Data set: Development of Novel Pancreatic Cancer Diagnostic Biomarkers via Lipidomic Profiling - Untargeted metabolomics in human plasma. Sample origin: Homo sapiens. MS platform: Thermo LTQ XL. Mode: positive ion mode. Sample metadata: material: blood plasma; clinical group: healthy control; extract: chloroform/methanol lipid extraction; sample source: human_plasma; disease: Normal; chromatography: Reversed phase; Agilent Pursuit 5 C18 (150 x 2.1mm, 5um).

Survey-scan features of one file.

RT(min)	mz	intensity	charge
2.95	205.085	2.4e6	-
2.95	149.022	1.4e6	-
2.96	301.140	3.0e6	-
3.00	344.278	8.2e5	-
3.04	145.016	5.0e5	-
3.07	415.291	2.3e6	-
3.07	149.116	6.1e5	-
3.07	200.200	8.5e5	-
3.09	393.309	3.6e7	1
3.11	121.121	3.5e7	-
3.11	103.111	1.7e7	-
3.18	157.082	5.3e5	-
3.20	288.288	1.7e6	-
3.20	302.213	7.6e5	-
3.22	283.189	7.0e5	-
3.25	273.205	1.0e6	-
3.27	290.283	3.4e6	1
3.30	199.168	7.2e6	1
3.30	287.220	6.6e6	1
3.30	304.247	5.1e6	1
3.30	309.202	3.9e6	-
3.30	111.116	1.5e6	-
3.30	358.294	9.7e5	-
3.36	247.225	6.4e5	-
3.36	185.116	3.8e5	-
3.39	329.257	1.1e6	-
3.40	157.083	5.5e5	-
3.40	62.067	3.9e5	-
3.41	370.293	1.3e6	-
3.41	149.116	5.8e5	-
3.41	279.157	3.4e5	-
3.42	205.073	3.6e5	-
3.44	121.121	2.9e7	-
3.48	468.306	1.4e6	-
3.49	490.288	3.5e5	-
3.51	542.321	1.1e6	-
3.55	287.220	1.2e6	-
3.55	285.241	5.4e5	-
3.55	304.246	5.2e5	-
3.55	309.202	4.4e5	-
3.60	316.319	4.3e5	-
3.63	494.321	4.8e6	1
3.63	516.303	8.8e5	-
3.64	299.256	7.9e5	-
3.69	228.231	1.4e6	-
3.73	568.337	1.6e6	1
3.74	275.257	6.3e5	-
3.75	482.321	7.5e5	-
3.77	544.337	2.0e6	-
3.77	526.290	6.5e5	-
3.77	121.121	3.0e7	-
3.80	200.200	1.5e6	-
3.81	520.337	1.1e7	1
3.81	542.319	9.7e5	-
3.81	301.236	4.9e5	-
3.82	478.291	7.8e5	-
3.83	195.035	3.7e5	-
3.89	344.257	5.2e5	-
3.91	281.171	4.5e5	-
3.92	315.251	6.4e5	-
3.92	62.067	3.0e5	-
3.93	275.257	4.0e5	-
3.94	518.319	1.6e6	1
3.98	498.343	1.2e6	-
4.01	496.337	3.1e7	1
4.03	454.291	3.9e5	-
4.07	242.246	1.0e6	-
4.07	316.319	8.7e5	-
4.09	522.353	1.3e7	1
4.10	544.335	1.1e6	-
4.13	372.309	2.5e6	-
4.13	377.264	8.6e5	-
4.18	480.342	4.0e6	1
4.18	278.244	1.3e6	-
4.19	256.262	1.3e7	1
4.19	214.252	9.8e5	-
4.21	365.301	9.2e5	-
4.21	325.308	3.0e6	-
4.21	510.352	2.5e6	-
4.21	343.319	2.0e6	-
4.25	331.282	1.3e6	-
4.25	348.309	1.1e6	-
4.26	482.358	4.9e6	1
4.26	353.264	1.7e6	-
4.27	282.278	1.0e7	1
4.27	304.260	1.2e6	-
4.29	228.231	3.1e7	1
4.29	269.225	2.5e6	-
4.32	346.273	7.5e6	1
4.32	351.227	1.8e6	-
4.33	331.282	1.2e6	-
4.36	508.374	2.3e6	-
4.36	230.247	2.1e6	-
4.36	348.309	1.1e6	-
4.36	135.101	8.1e5	-
4.38	374.324	1.7e6	-
4.38	379.280	1.3e6	-
4.38	104.114	7.4e5	-
4.38	357.298	6.6e5	-
4.40	546.350	7.3e6	1
4.42	524.368	1.9e7	1
4.43	199.168	4.7e5	-
4.46	482.321	4.0e5	-
4.48	260.192	4.1e5	-
4.49	342.298	5.9e5	-
4.52	300.288	6.2e5	-
4.53	465.387	7.7e5	-
4.54	242.246	6.3e6	1
4.55	270.278	1.3e7	1
4.55	464.384	3.0e6	-
4.55	318.314	8.7e5	-
4.61	371.314	5.6e5	-
4.63	306.275	1.0e7	1
4.63	316.319	1.2e6	-
4.63	398.324	1.1e6	-
4.64	284.293	1.4e7	1
4.65	413.264	7.8e6	1
4.66	149.022	1.9e6	-
4.66	279.158	1.5e6	-
4.66	391.282	2.9e7	1
4.70	473.315	2.2e6	-
4.70	371.314	4.4e6	1
4.70	310.309	3.2e6	-
4.70	381.296	2.1e6	-
4.71	376.340	2.3e6	-
4.71	359.314	1.5e6	-
4.71	510.389	1.1e6	-
4.74	312.325	2.9e6	-
4.76	256.262	3.7e7	1
4.78	284.293	5.6e5	-
4.81	185.116	2.2e5	-
4.82	336.324	3.7e5	-
4.83	311.304	5.3e5	-
4.86	199.168	4.3e5	-
4.86	388.340	3.3e5	-
4.91	325.308	8.9e5	-
4.94	371.314	5.0e5	-
4.96	324.324	9.0e5	-
4.96	230.247	6.6e5	-
4.96	135.101	5.5e5	-
4.96	260.192	4.3e5	-
4.97	326.339	5.4e5	-
4.97	419.313	8.2e5	-
5.00	270.278	1.7e7	1
5.01	195.035	4.1e5	-
5.01	298.309	2.1e7	1
5.01	320.291	1.7e6	-
5.04	312.325	1.8e6	-
5.04	281.171	5.2e5	-
5.04	209.050	4.3e5	-
5.05	282.277	1.1e6	-
5.11	360.321	4.3e6	1
5.13	458.342	6.8e5	-
5.15	338.340	8.8e6	1
5.16	435.357	2.9e7	1
5.16	457.339	3.0e6	-
5.16	323.233	2.5e6	-
5.16	98.983	1.4e6	-
5.16	211.108	8.5e5	-
5.23	340.355	6.0e6	1
5.23	362.337	2.0e6	-
5.24	379.316	7.4e5	-
5.25	424.340	1.5e6	-
5.25	195.035	4.9e5	-
5.26	284.293	4.5e7	1
5.30	368.386	6.4e5	-
5.32	673.525	4.8e5	-
5.33	298.309	3.1e6	1
5.33	354.370	4.1e5	-
5.33	230.247	3.4e5	-
5.38	185.116	2.2e5	-
5.41	276.215	2.1e5	-
5.43	157.083	2.2e5	-
5.45	199.168	2.3e5	-
5.49	352.356	4.1e5	-
5.50	370.330	1.4e6	-
5.52	308.293	1.1e6	-
5.52	209.051	6.1e5	-
5.52	135.101	5.8e5	-
5.52	281.171	4.6e5	-
5.52	149.116	3.1e5	-
5.53	298.309	1.8e6	-
5.53	260.192	4.4e5	-
5.58	429.370	1.1e6	1
5.58	312.324	9.8e5	-
5.58	372.291	4.4e5	-
5.60	244.262	3.0e5	-
5.60	157.083	2.3e5	-
5.61	396.418	1.9e6	1
5.61	466.532	6.5e5	-
5.63	340.355	3.8e5	-
5.63	531.405	3.5e5	-
5.65	326.340	4.5e5	-
5.68	185.116	2.0e5	-
5.72	675.540	2.2e6	1
5.76	322.309	2.1e5	-
5.81	701.556	1.8e6	1
5.83	312.324	5.0e5	-
5.85	396.417	3.1e5	-
5.89	185.116	1.6e5	-
